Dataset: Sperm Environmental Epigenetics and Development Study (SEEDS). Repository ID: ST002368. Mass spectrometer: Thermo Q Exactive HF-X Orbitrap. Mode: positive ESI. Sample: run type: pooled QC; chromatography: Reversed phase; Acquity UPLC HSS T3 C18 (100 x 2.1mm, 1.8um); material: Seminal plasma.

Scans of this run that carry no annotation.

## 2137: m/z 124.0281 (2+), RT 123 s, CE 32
56.965 34; 68.049 23; 90.014 31; 96.042 100; 105.934 31; 106.029 21; 112.039 39; 140.034 56; 143.001 38; 161.011 30

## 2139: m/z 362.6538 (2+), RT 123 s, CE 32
84.044 25; 84.081 48; 110.071 100; 129.102 17; 156.076 15; 187.108 18; 324.501 24; 324.836 12; 362.655 53; 369.680 18

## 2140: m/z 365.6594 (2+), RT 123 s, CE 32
70.029 15; 70.065 100; 85.029 77; 87.055 51; 88.040 21; 104.107 20; 116.071 58; 185.081 71; 307.057 24; 501.237 23

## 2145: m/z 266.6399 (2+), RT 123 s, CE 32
70.065 19; 72.081 31; 84.045 57; 102.055 33; 112.087 19; 130.050 19; 183.113 100; 286.150 45; 304.161 34; 367.209 43

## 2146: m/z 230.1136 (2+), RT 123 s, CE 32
74.060 49; 82.065 34; 84.045 90; 110.058 98; 128.071 31; 156.587 100; 165.594 28; 175.119 70; 286.151 41; 304.162 26

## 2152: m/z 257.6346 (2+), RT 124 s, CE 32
70.065 33; 72.081 42; 84.044 71; 102.055 35; 112.087 23; 130.050 18; 183.113 100; 286.151 45; 304.162 28; 367.208 45

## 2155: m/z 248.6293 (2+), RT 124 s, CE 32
70.065 24; 72.081 47; 84.045 64; 112.087 21; 130.050 15; 157.109 26; 183.113 100; 203.048 30; 286.152 72; 367.208 11

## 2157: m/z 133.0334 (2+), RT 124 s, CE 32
56.943 35; 72.937 13; 74.953 25; 86.096 28; 86.953 18; 87.100 100; 88.968 23; 100.932 14; 104.964 32; 118.943 22

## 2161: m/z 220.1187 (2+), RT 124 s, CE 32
56.050 52; 58.065 20; 84.045 56; 110.071 100; 166.062 24; 179.023 19; 225.100 27; 243.110 48; 249.135 27; 251.152 40

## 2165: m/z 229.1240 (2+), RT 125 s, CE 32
56.050 49; 74.060 100; 84.044 53; 110.071 91; 142.086 32; 166.061 40; 225.099 34; 243.109 63; 251.150 66; 356.192 34

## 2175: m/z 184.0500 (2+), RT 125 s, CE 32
72.081 19; 84.044 100; 85.048 12; 136.076 24; 138.057 15; 138.082 31; 144.001 11; 167.061 22; 201.922 57; 203.034 29

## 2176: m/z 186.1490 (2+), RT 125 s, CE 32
84.045 20; 98.060 3; 126.055 63; 138.055 10; 144.065 12; 168.066 7; 171.997 4; 172.993 10; 186.149 100; 203.939 7

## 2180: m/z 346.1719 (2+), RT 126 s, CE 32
72.081 26; 84.044 10; 88.039 10; 127.087 12; 142.086 14; 187.108 100; 188.112 9; 215.102 9; 390.208 14; 477.241 58

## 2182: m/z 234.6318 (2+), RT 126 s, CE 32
56.049 35; 70.065 63; 84.044 100; 102.055 88; 112.087 60; 148.990 28; 175.048 74; 183.113 44; 216.056 37; 367.211 70

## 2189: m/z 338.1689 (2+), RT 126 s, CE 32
72.081 66; 84.044 98; 84.081 43; 110.072 71; 129.102 66; 130.087 29; 147.113 55; 258.145 100; 355.162 51; 431.264 30

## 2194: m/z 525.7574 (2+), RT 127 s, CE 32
84.045 10; 84.081 6; 101.071 9; 110.071 19; 129.103 10; 431.269 11; 481.234 5; 517.245 6; 525.759 100; 568.338 9

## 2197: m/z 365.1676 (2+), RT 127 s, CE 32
70.029 14; 70.065 100; 87.055 48; 88.039 26; 116.071 69; 185.055 11; 348.630 11; 386.211 16; 501.241 35; 616.256 13

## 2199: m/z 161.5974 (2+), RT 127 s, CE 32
56.965 15; 84.960 100; 103.939 18; 113.023 12; 115.039 14; 115.967 17; 120.081 27; 133.017 21; 147.957 39; 175.119 12

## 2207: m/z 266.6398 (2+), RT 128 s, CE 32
70.065 23; 72.081 31; 84.044 58; 102.055 43; 112.087 22; 130.050 21; 183.113 100; 286.151 53; 304.163 41; 367.209 48

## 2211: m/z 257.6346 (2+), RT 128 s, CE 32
72.081 36; 84.044 65; 86.096 37; 102.055 30; 104.107 36; 158.118 71; 183.113 100; 212.128 54; 286.151 48; 367.209 41

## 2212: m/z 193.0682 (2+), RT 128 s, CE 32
56.050 24; 61.011 3; 88.022 15; 136.062 100; 137.064 5; 146.997 3; 170.065 49; 170.567 7; 236.078 4; 284.081 11

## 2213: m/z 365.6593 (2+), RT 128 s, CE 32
70.029 15; 70.065 100; 87.055 45; 88.040 30; 116.071 66; 138.055 12; 185.054 12; 386.214 15; 501.241 29; 616.260 13

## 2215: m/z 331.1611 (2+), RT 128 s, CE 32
70.029 43; 72.081 68; 84.081 25; 129.102 100; 226.118 41; 239.151 25; 240.134 29; 262.140 24; 372.188 21; 373.173 31

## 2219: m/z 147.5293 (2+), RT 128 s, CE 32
56.943 36; 74.953 56; 84.045 63; 84.081 51; 90.948 100; 118.942 100; 119.049 86; 136.953 43; 138.524 67; 147.529 98

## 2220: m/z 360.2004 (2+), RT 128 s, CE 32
84.081 100; 86.097 30; 88.039 20; 106.050 23; 110.072 53; 129.103 62; 209.139 10; 351.689 25; 360.201 46; 392.706 12

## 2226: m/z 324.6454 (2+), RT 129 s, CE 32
84.045 88; 84.081 73; 97.029 100; 110.072 75; 111.076 49; 129.104 68; 142.917 53; 148.341 51; 161.728 49; 227.060 53

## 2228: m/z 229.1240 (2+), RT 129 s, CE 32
70.065 29; 74.060 55; 84.044 38; 110.072 57; 142.086 100; 184.913 44; 210.991 36; 230.998 63; 247.014 39; 251.152 49

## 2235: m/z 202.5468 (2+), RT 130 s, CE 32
58.065 2; 84.081 3; 98.975 3; 112.112 52; 116.071 3; 129.139 100; 138.055 2; 158.997 3; 183.912 4; 188.948 2

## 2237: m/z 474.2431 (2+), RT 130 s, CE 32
84.081 40; 102.055 13; 110.071 13; 129.102 85; 133.060 15; 145.062 11; 204.135 19; 240.135 15; 244.090 14; 474.242 100

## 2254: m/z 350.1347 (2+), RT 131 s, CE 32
84.081 16; 226.103 39; 226.597 20; 247.107 13; 283.616 52; 284.111 45; 292.621 62; 293.123 14; 341.623 18; 350.135 100

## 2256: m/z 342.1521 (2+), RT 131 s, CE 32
72.081 40; 84.081 14; 101.071 17; 129.103 44; 239.149 17; 240.136 20; 262.138 18; 284.635 11; 342.152 100; 661.312 31

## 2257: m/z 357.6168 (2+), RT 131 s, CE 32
70.029 48; 72.081 32; 84.081 68; 129.103 36; 277.110 22; 291.602 52; 292.095 22; 300.608 100; 349.116 55; 349.606 30

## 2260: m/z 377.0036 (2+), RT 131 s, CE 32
74.060 30; 84.044 65; 84.081 100; 86.096 48; 87.055 32; 101.071 26; 110.071 71; 129.102 58; 282.581 30; 332.095 52

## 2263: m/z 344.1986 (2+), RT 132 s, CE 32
165.054 16; 278.102 25; 280.117 20; 287.179 18; 296.113 21; 308.114 25; 326.124 100; 334.637 17; 335.687 49; 344.203 58

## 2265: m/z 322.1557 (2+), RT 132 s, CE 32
70.029 21; 72.081 36; 84.081 20; 127.050 35; 129.102 80; 226.119 100; 239.151 13; 240.134 29; 372.188 15; 373.173 38

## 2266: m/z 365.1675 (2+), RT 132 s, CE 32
70.029 16; 70.065 100; 87.055 46; 88.039 28; 116.071 68; 185.056 12; 348.637 11; 386.216 12; 501.240 30; 616.256 11

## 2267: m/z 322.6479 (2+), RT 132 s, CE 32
70.029 23; 72.081 37; 84.081 22; 127.050 29; 129.102 78; 226.119 100; 239.151 13; 240.134 28; 372.188 13; 373.172 39

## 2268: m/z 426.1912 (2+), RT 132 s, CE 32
84.044 21; 101.071 17; 110.072 34; 151.003 9; 227.068 9; 232.140 35; 369.198 12; 377.088 9; 417.675 12; 426.193 100

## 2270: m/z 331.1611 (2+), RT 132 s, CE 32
70.029 42; 72.081 62; 129.102 100; 145.061 19; 226.119 44; 239.151 21; 240.134 30; 262.141 24; 372.187 20; 373.174 31

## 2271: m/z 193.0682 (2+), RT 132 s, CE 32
56.050 19; 84.960 23; 88.022 16; 128.986 21; 129.018 22; 136.062 100; 146.996 25; 165.010 26; 170.065 50; 174.991 21

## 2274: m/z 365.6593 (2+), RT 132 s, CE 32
70.029 17; 70.065 100; 87.055 47; 88.039 29; 116.071 69; 185.055 16; 348.635 15; 386.215 15; 501.241 35; 616.251 13

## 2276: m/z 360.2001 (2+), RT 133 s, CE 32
84.081 100; 86.096 42; 106.050 19; 129.102 68; 226.119 11; 244.130 13; 274.026 17; 299.165 9; 351.688 25; 360.202 47

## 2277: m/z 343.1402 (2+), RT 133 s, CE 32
70.029 21; 72.081 36; 84.081 22; 129.103 23; 298.142 46; 325.134 19; 334.136 97; 334.634 42; 343.141 100; 662.307 21

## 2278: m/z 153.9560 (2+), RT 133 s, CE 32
55.935 20; 72.937 14; 90.948 24; 97.065 10; 102.947 12; 107.951 27; 117.934 24; 125.961 17; 135.945 100; 153.956 34

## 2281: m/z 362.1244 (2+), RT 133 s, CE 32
70.029 100; 72.081 22; 84.081 25; 226.119 18; 275.028 26; 321.110 23; 330.117 67; 339.123 23; 344.116 51; 353.118 33

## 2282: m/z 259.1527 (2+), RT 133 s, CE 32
84.045 88; 84.081 100; 86.097 49; 102.055 50; 129.103 65; 130.086 65; 147.114 44; 196.146 46; 197.129 92; 250.147 62

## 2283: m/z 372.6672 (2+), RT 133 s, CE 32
70.065 7; 83.061 12; 84.045 7; 84.081 24; 120.081 31; 128.082 6; 129.102 100; 222.123 9; 239.151 21; 240.134 37

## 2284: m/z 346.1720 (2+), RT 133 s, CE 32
72.081 21; 127.087 12; 142.087 14; 187.108 100; 188.111 8; 215.102 12; 216.099 7; 390.214 13; 477.240 58; 478.245 10

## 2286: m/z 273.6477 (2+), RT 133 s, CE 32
72.081 30; 84.081 8; 129.103 100; 130.106 4; 157.098 8; 239.151 12; 240.134 13; 372.188 9; 373.173 12; 390.198 5

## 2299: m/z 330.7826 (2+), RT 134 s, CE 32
70.029 40; 72.081 61; 129.102 100; 145.061 21; 226.118 39; 239.151 20; 240.134 33; 262.140 24; 372.189 20; 373.171 30

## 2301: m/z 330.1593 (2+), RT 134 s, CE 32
70.029 41; 72.081 61; 84.081 21; 129.102 100; 145.061 21; 226.119 40; 240.135 29; 262.140 24; 308.163 46; 373.173 31

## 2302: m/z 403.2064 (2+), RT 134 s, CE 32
74.060 57; 84.045 67; 84.081 43; 119.082 53; 129.102 31; 130.050 78; 147.077 100; 230.114 36; 403.203 50; 576.302 33

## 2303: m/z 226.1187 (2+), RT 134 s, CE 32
56.050 6; 72.081 49; 99.055 38; 127.050 100; 155.045 12; 208.108 16; 226.119 62; 228.042 43; 229.001 12; 230.001 7

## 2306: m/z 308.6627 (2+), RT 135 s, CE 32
70.029 100; 70.065 79; 84.081 16; 88.040 17; 116.071 47; 129.102 46; 218.869 21; 258.864 21; 502.201 21; 546.287 17

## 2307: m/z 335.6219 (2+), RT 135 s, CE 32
70.029 97; 70.065 25; 72.081 44; 84.045 57; 84.081 71; 110.072 36; 129.103 59; 277.114 35; 278.611 33; 300.609 100

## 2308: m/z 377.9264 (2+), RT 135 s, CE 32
53.914 18; 84.044 36; 84.081 54; 110.072 100; 203.100 19; 231.096 43; 301.571 16; 332.097 21; 332.604 23; 346.096 26

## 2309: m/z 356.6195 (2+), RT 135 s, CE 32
70.029 43; 70.065 61; 72.081 37; 84.081 49; 110.071 100; 116.071 28; 129.102 38; 290.607 32; 299.611 56; 348.122 29

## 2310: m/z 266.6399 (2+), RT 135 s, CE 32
70.065 31; 72.081 64; 84.044 100; 110.071 60; 183.111 94; 248.985 29; 285.016 51; 285.636 28; 286.149 48; 367.209 43

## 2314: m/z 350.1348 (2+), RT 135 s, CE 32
84.081 14; 226.103 40; 226.597 21; 235.109 13; 247.108 13; 283.616 46; 284.110 42; 292.621 62; 341.624 17; 350.135 100

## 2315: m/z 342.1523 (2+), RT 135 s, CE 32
72.081 31; 84.080 12; 101.071 12; 129.103 30; 239.151 10; 240.133 18; 262.141 15; 333.637 11; 342.151 100; 661.320 21

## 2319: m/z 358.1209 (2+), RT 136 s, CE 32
70.029 30; 72.081 26; 84.081 47; 129.102 27; 291.602 44; 292.100 20; 300.608 74; 349.118 29; 349.612 37; 358.121 100

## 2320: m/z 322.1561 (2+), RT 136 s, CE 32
70.029 18; 72.081 35; 84.081 18; 127.050 30; 129.102 76; 226.119 100; 239.150 12; 240.134 28; 372.188 15; 373.172 38

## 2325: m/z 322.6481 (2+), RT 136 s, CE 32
70.029 20; 72.081 36; 84.081 17; 127.050 26; 129.102 76; 226.119 100; 239.150 11; 240.134 26; 372.189 14; 373.173 39

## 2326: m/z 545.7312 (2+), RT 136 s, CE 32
84.044 15; 84.081 23; 101.071 16; 110.071 38; 129.102 38; 195.087 13; 276.156 10; 472.204 16; 472.705 8; 545.732 100

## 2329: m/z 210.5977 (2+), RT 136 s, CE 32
74.060 24; 84.044 17; 110.072 30; 156.078 54; 166.946 27; 194.941 100; 195.942 19; 196.921 19; 212.952 32; 229.002 41

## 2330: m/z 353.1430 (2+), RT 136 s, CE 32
53.816 36; 70.029 66; 84.045 100; 84.081 70; 125.221 36; 129.102 47; 343.140 48; 558.773 43; 683.289 64

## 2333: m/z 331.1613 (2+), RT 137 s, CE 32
70.029 44; 72.081 69; 129.102 100; 145.061 23; 226.119 42; 239.150 21; 240.133 26; 262.139 23; 372.187 22; 373.173 34

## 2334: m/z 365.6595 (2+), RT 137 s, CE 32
70.029 28; 70.065 100; 84.044 37; 87.055 57; 88.040 28; 110.071 19; 116.071 70; 185.056 32; 386.211 14; 501.240 37

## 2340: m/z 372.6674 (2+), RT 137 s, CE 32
70.065 100; 84.081 25; 87.055 43; 88.039 30; 116.071 79; 120.081 24; 129.102 73; 216.097 22; 355.641 31; 501.240 41

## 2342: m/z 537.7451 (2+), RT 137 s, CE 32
84.045 42; 84.081 31; 101.071 43; 129.103 100; 181.061 27; 186.123 31; 445.243 41; 528.740 94; 529.234 51; 537.739 40

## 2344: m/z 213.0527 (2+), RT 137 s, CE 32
70.065 36; 84.044 100; 88.075 19; 110.072 28; 130.050 23; 144.998 98; 183.912 33; 185.029 75; 194.941 54; 269.044 43

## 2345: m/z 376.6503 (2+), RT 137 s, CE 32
84.045 100; 84.081 29; 102.055 29; 110.071 31; 227.065 20; 249.597 25; 328.124 22; 369.636 30; 376.649 100; 378.642 20

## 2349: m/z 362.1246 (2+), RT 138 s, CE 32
69.854 39; 70.029 100; 84.081 59; 97.958 38; 100.953 40; 110.071 91; 129.103 58; 302.800 44; 316.270 43; 353.124 54

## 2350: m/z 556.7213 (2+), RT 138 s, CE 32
84.081 9; 110.071 16; 129.102 8; 435.184 4; 483.195 12; 483.694 4; 492.210 7; 547.716 6; 548.214 5; 556.722 100

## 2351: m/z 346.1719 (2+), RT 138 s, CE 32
81.103 42; 84.044 73; 148.512 44; 180.070 42; 187.107 100; 216.274 48; 302.808 48; 444.258 42; 476.918 52

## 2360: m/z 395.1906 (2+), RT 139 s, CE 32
84.045 36; 84.081 37; 110.071 14; 120.081 100; 129.102 75; 240.133 18; 262.141 16; 337.151 37; 373.172 18; 476.913 20

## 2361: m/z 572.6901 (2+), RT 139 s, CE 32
84.081 35; 110.071 35; 129.102 41; 276.156 21; 358.067 21; 499.165 33; 520.685 75; 521.188 40; 563.686 29; 572.690 100

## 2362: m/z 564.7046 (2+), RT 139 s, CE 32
110.072 11; 249.598 12; 378.149 7; 378.644 6; 491.177 28; 491.676 14; 500.181 11; 555.699 12; 556.201 6; 564.705 100

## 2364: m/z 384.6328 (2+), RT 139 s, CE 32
70.065 28; 84.044 100; 84.081 19; 110.072 29; 254.124 42; 270.096 20; 366.617 28; 367.121 22; 375.629 68; 384.628 57

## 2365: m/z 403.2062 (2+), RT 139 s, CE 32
74.060 38; 84.044 100; 84.081 42; 110.071 42; 119.081 40; 129.103 30; 130.050 51; 147.077 66; 230.113 27; 383.852 22

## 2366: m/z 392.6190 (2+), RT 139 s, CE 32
70.029 50; 70.065 100; 84.044 63; 87.055 76; 110.071 59; 116.071 81; 149.023 51; 254.124 74; 335.086 53; 392.620 68

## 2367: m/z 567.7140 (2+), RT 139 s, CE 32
203.105 4; 482.224 4; 494.183 12; 494.678 5; 503.193 6; 558.704 7; 567.713 100; 629.272 6; 1112.418 7; 1113.449 4

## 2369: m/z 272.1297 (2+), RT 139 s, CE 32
70.066 15; 72.081 17; 84.045 100; 102.055 19; 112.086 15; 254.612 37; 255.103 14; 272.131 28; 396.196 15; 397.188 14

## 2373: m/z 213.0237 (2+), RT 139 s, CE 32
70.065 25; 84.045 100; 102.055 23; 110.070 22; 130.050 28; 144.998 30; 185.029 19; 194.944 19; 223.039 19; 269.046 39

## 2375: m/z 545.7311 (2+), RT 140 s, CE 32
84.045 11; 84.081 17; 101.071 9; 110.072 37; 129.103 19; 195.088 11; 276.156 9; 472.205 16; 536.728 11; 545.732 100

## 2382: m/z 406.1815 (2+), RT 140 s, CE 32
84.044 44; 84.081 28; 102.055 32; 110.072 42; 129.102 41; 226.082 14; 240.136 12; 397.177 62; 397.676 31; 406.184 100

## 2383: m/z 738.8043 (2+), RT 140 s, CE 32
110.072 18; 129.103 11; 130.051 7; 147.077 10; 195.090 7; 472.206 10; 545.731 100; 546.233 33; 1090.458 8; 1091.444 5

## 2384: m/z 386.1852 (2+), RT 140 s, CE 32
72.081 41; 84.045 52; 84.081 38; 129.102 100; 147.076 34; 240.134 36; 262.140 34; 336.167 24; 337.151 74; 373.172 39

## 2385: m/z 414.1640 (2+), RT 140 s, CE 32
84.081 29; 283.124 38; 283.614 21; 338.640 53; 339.134 55; 347.646 76; 348.143 38; 405.159 100; 405.657 57; 414.162 99

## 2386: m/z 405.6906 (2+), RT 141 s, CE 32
72.081 18; 84.045 54; 84.081 52; 102.055 43; 110.072 62; 129.102 59; 226.078 22; 397.177 100; 397.669 23; 405.690 49

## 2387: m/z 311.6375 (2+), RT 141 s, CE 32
60.045 37; 84.044 21; 106.050 46; 130.050 20; 136.076 36; 137.080 31; 147.077 43; 148.080 23; 187.108 100; 216.099 24

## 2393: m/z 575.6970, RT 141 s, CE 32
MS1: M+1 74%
60.045 57; 61.357 49; 73.647 65; 110.072 100; 134.416 54; 174.419 69; 216.902 50

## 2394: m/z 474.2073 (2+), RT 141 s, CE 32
70.065 32; 88.039 53; 110.072 97; 129.102 77; 133.060 100; 209.140 20; 227.066 22; 244.092 47; 445.240 42; 704.318 53

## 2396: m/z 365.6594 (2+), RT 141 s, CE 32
70.029 28; 70.065 100; 87.055 65; 88.040 24; 116.071 81; 185.056 31; 255.107 13; 386.209 12; 501.241 47; 616.265 17

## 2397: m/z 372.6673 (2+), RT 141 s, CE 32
70.065 100; 87.055 38; 88.039 28; 102.055 15; 116.071 71; 196.061 13; 216.099 20; 326.124 13; 355.641 22; 501.244 30

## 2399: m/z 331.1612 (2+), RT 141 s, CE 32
70.029 43; 72.081 68; 84.081 25; 129.102 100; 173.055 20; 226.118 43; 239.151 23; 240.134 28; 262.140 23; 373.174 33

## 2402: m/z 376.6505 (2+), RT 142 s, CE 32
70.065 6; 84.044 6; 252.057 14; 319.626 8; 328.125 13; 367.085 5; 368.139 9; 376.651 100; 386.211 8; 501.241 14

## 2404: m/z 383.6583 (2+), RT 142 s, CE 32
70.065 7; 110.071 5; 116.070 3; 335.133 14; 335.632 3; 375.147 4; 381.103 3; 383.658 100; 386.211 6; 744.336 4

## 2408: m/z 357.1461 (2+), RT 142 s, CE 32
70.029 16; 70.065 100; 72.081 11; 84.081 14; 88.039 36; 110.071 74; 116.071 56; 185.056 21; 209.141 13; 501.239 14

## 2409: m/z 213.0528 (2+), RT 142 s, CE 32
70.065 57; 84.044 93; 88.076 71; 102.056 29; 110.072 99; 144.998 37; 159.015 47; 183.911 100; 196.062 64; 269.045 44

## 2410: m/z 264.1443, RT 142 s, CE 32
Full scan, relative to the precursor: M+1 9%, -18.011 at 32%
86.097 37; 140.108 28; 178.050 56; 182.118 100; 186.112 42; 200.129 75; 218.139 78; 228.123 82; 246.134 88; 264.146 76

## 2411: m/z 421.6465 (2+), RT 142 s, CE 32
72.081 22; 84.044 56; 84.081 44; 102.055 32; 110.072 100; 129.066 40; 129.103 32; 340.110 23; 404.139 28; 413.145 48

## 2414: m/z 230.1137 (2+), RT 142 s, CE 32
82.065 27; 84.044 42; 110.060 100; 128.071 26; 156.587 75; 165.593 21; 175.119 52; 212.102 17; 286.151 35; 304.162 25

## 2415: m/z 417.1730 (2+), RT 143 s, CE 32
72.081 34; 84.045 32; 84.081 18; 110.072 67; 130.050 20; 147.076 64; 156.077 16; 213.096 17; 399.136 14; 417.171 100

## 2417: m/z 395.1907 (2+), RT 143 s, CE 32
72.081 36; 84.044 55; 84.081 33; 129.102 100; 239.151 23; 240.133 35; 262.140 41; 337.151 65; 373.173 38; 390.200 25

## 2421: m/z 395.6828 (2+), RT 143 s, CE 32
72.081 44; 84.045 51; 84.081 30; 102.055 26; 129.102 100; 240.134 37; 262.140 38; 337.150 53; 355.160 25; 373.173 47

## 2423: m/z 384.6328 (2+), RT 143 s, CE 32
70.065 52; 241.060 21; 254.125 65; 327.103 27; 335.636 21; 336.108 23; 366.622 47; 367.115 21; 375.628 100; 376.127 52

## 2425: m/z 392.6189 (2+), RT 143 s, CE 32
70.065 100; 87.056 48; 88.039 63; 116.071 63; 133.061 56; 254.125 81; 383.137 62; 383.623 78; 392.623 82; 540.198 52

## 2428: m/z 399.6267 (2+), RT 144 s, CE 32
70.065 56; 116.070 37; 147.077 38; 152.071 46; 196.061 38; 254.123 38; 293.587 33; 342.094 52; 342.607 36; 399.625 100

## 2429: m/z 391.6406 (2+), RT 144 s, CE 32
70.065 35; 129.102 19; 149.024 36; 254.124 42; 276.594 25; 299.063 23; 382.635 67; 383.136 28; 391.640 100; 540.200 20

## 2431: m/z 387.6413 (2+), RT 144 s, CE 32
56.050 17; 72.081 22; 74.060 27; 84.044 67; 84.081 28; 86.097 11; 102.055 14; 110.071 100; 129.102 43; 195.086 13

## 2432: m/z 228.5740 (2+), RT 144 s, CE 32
84.044 17; 157.555 14; 169.555 18; 178.560 11; 183.912 60; 197.550 14; 201.923 19; 206.063 100; 206.564 18; 228.573 12

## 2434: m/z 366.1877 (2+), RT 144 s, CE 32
70.029 24; 70.065 100; 87.055 56; 88.039 21; 116.071 71; 185.055 28; 255.108 11; 386.213 14; 501.242 37; 616.271 14

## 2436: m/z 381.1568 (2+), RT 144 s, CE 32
60.045 17; 70.065 100; 88.039 19; 110.071 9; 133.061 34; 163.071 20; 244.093 22; 260.126 16; 286.126 10; 502.188 13

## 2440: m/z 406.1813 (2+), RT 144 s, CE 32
72.081 21; 84.044 40; 84.081 17; 102.055 29; 129.102 38; 239.149 12; 240.134 15; 342.152 12; 355.161 25; 397.668 100

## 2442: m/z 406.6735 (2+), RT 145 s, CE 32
72.081 28; 84.045 45; 84.081 18; 102.055 36; 129.102 38; 240.136 15; 355.161 30; 397.668 100; 398.169 32; 406.674 87

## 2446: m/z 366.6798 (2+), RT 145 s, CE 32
70.029 27; 70.065 100; 87.055 62; 116.071 75; 141.066 55; 159.076 72; 185.055 29; 187.070 35; 502.242 37; 546.291 39

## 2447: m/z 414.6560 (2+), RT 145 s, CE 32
84.045 31; 226.104 39; 283.616 37; 292.621 36; 339.133 34; 348.138 41; 350.136 43; 405.651 100; 406.150 40; 414.656 100
